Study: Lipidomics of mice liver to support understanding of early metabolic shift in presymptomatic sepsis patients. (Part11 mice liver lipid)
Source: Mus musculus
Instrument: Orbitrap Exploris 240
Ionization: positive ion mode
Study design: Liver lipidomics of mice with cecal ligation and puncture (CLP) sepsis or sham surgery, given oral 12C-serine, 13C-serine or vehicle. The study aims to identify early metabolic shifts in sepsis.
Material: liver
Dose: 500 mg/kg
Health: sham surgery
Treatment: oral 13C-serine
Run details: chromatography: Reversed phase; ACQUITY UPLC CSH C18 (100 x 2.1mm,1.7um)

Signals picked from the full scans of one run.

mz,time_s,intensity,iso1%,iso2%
801.589,792,1.5e6,-,-
791.582,792,1.4e6,-,-
779.573,792,1.3e6,-,-
371.101,792,1.1e6,-,-
732.542,792,1.0e6,-,-
746.569,793,2.3e6,48,-
709.499,793,1.8e6,-,-
1026.281,793,1.7e6,83,104
812.720,793,9.9e5,-,-
754.997,793,9.9e5,-,-
772.566,793,2.4e6,-,-
703.482,793,2.4e6,43,-
803.464,793,1.3e6,-,-
771.468,793,1.3e6,-,-
624.237,794,2.2e6,-,-
794.459,794,1.6e6,-,-
625.237,794,1.5e6,-,-
834.255,794,1.5e6,69,-
740.547,794,1.2e6,-,-
878.306,794,1.1e6,-,-
626.236,794,1.1e6,-,-
763.064,794,6.8e5,-,-
482.405,794,5.2e5,-,-
371.241,794,4.6e5,-,-
761.560,795,1.3e6,-,-
796.084,795,1.1e6,-,-
785.079,795,1.1e6,-,-
816.098,795,9.4e5,-,-
808.969,795,8.7e5,-,-
758.564,795,6.8e5,-,-
789.079,795,5.8e5,-,-
870.637,795,4.8e5,-,-
774.569,795,1.3e6,-,-
752.558,795,1.0e6,-,-
892.661,795,8.2e5,-,-
821.605,795,7.6e5,-,-
735.543,795,7.6e5,-,-
827.234,795,4.1e5,-,-
799.669,796,2.3e6,47,-
803.591,796,1.2e6,-,-
785.689,796,9.8e5,-,-
761.448,796,8.5e5,-,-
861.633,796,7.9e5,-,-
756.446,796,7.5e5,-,-
808.846,796,6.2e5,-,-
781.451,796,5.8e5,-,-
756.897,796,5.8e5,-,-
763.118,796,5.7e5,-,-
834.488,796,5.6e5,-,-
768.011,796,5.0e5,-,-
787.205,796,5.0e5,-,-
796.585,797,2.4e6,66,49
797.713,797,8.9e5,-,-
740.216,797,7.6e5,-,-
817.978,797,7.0e5,-,-
825.104,797,6.8e5,-,-
784.955,797,6.8e5,-,-
751.556,797,6.8e5,-,-
785.203,797,5.9e5,-,-
797.839,797,5.5e5,-,-
772.902,797,5.5e5,-,-
780.908,797,4.9e5,-,-
743.437,797,4.5e5,-,-
536.613,797,2.2e6,47,-
810.598,797,1.2e6,65,-
776.076,797,6.6e5,96,-
797.962,797,6.4e5,-,-
863.635,797,6.3e5,-,-
1296.344,797,6.2e5,118,-
767.566,797,5.8e5,138,-
772.448,797,5.5e5,-,-
780.797,797,5.5e5,-,-
822.603,797,4.6e5,-,-
828.734,797,4.1e5,-,-
786.833,797,4.0e5,-,-
728.985,797,3.7e5,-,-
992.738,797,3.6e5,-,-
773.654,798,1.4e6,41,-
777.250,798,9.2e5,-,-
777.575,798,8.9e5,-,-
769.457,798,7.5e5,-,-
774.458,798,7.4e5,-,-
850.625,798,7.3e5,-,-
758.224,798,6.9e5,-,-
746.887,798,6.7e5,-,-
779.457,798,6.7e5,-,-
753.113,798,6.3e5,124,-
812.349,798,6.0e5,-,-
794.209,798,5.9e5,-,-
823.478,798,5.8e5,-,-
774.072,798,5.7e5,-,-
805.218,798,5.7e5,-,-
763.006,798,5.4e5,-,-
857.633,798,5.3e5,-,-
764.454,798,5.3e5,-,-
793.917,798,5.2e5,-,-
812.224,798,5.1e5,-,-
837.992,798,5.0e5,-,-
1155.104,798,4.9e5,-,-
769.233,798,4.9e5,-,-
1223.328,798,4.8e5,-,-
793.695,798,4.8e5,-,-
764.676,798,4.6e5,-,-
745.105,798,4.6e5,-,-
835.991,798,4.5e5,-,-
1154.854,798,3.9e5,126,-
1222.325,798,3.7e5,-,-
800.368,798,2.8e5,-,-
759.562,799,1.3e6,-,-
766.235,799,1.1e6,-,-
793.585,799,9.3e5,81,-
389.397,799,8.8e5,-,-
753.222,799,8.3e5,-,-
771.013,799,8.1e5,-,-
782.466,799,6.9e5,-,-
812.471,799,6.9e5,-,-
1224.325,799,6.8e5,-,-
754.668,799,6.7e5,-,-
775.575,799,6.5e5,129,-
890.654,799,6.4e5,-,-
806.716,799,6.3e5,-,-
787.136,799,6.2e5,-,-
743.660,799,5.6e5,-,-
786.706,799,5.5e5,-,-
828.610,799,5.2e5,-,-
769.346,799,5.0e5,-,-
1169.366,799,4.9e5,-,-
768.569,799,4.9e5,-,-
843.496,799,4.7e5,-,-
843.242,799,4.6e5,-,-
770.902,799,4.5e5,-,-
1169.616,799,4.5e5,-,-
1114.328,799,4.4e5,-,-
751.665,799,3.7e5,-,-
845.245,799,3.5e5,-,-
819.604,799,1.1e6,-,-
950.704,799,7.0e5,-,-
772.791,799,6.6e5,-,-
783.800,799,6.6e5,-,-
801.466,799,6.2e5,-,-
766.121,799,6.2e5,-,-
830.486,799,6.1e5,-,-
868.639,799,5.7e5,-,-
834.363,799,5.5e5,-,-
767.677,799,5.1e5,-,-
785.915,799,4.7e5,-,-
801.922,799,4.5e5,-,-
800.143,799,4.4e5,-,-
826.859,799,4.3e5,-,-
841.368,799,4.1e5,-,-
950.908,799,4.1e5,-,-
832.114,799,3.9e5,-,-
852.250,799,3.7e5,-,-
896.660,799,3.6e5,-,-
843.120,799,3.6e5,-,-
1169.865,799,3.0e5,-,-
790.582,800,1.1e6,38,-
785.580,800,9.6e5,-,-
783.912,800,7.5e5,-,-
803.093,800,7.3e5,-,-
791.916,800,6.6e5,75,-
1183.874,800,5.5e5,-,-
804.969,800,5.1e5,-,-
779.020,800,5.0e5,-,-
796.808,800,4.9e5,-,-
777.351,800,4.7e5,135,-
782.355,800,4.6e5,-,-
801.338,800,4.5e5,-,-
962.516,800,4.2e5,-,-
1184.127,800,4.1e5,-,-
813.266,800,4.0e5,133,-
803.260,800,3.4e5,-,-
805.265,800,2.8e5,-,-
764.569,800,1.1e6,-,-
788.579,800,1.0e6,-,-
795.256,800,6.9e5,109,-
809.595,800,6.9e5,-,-
774.016,800,6.3e5,-,-
808.150,800,5.6e5,-,-
780.575,800,5.4e5,-,-
777.461,800,5.4e5,-,-
803.217,800,5.4e5,-,-
835.617,800,5.2e5,77,-
611.543,800,5.2e5,-,-
766.008,800,4.9e5,-,-
690.603,800,4.7e5,-,-
848.652,800,4.7e5,-,-
815.599,800,4.5e5,-,-
809.705,800,4.2e5,85,-
762.675,800,4.1e5,-,-
1198.384,800,4.1e5,92,-
811.371,800,4.1e5,-,-
751.446,800,4.0e5,-,-
778.578,800,4.0e5,-,-
790.248,800,3.9e5,-,-
793.475,800,3.8e5,-,-
815.854,800,3.7e5,-,-
787.577,800,3.7e5,-,-
833.949,801,7.5e5,-,-
824.610,801,7.5e5,-,-
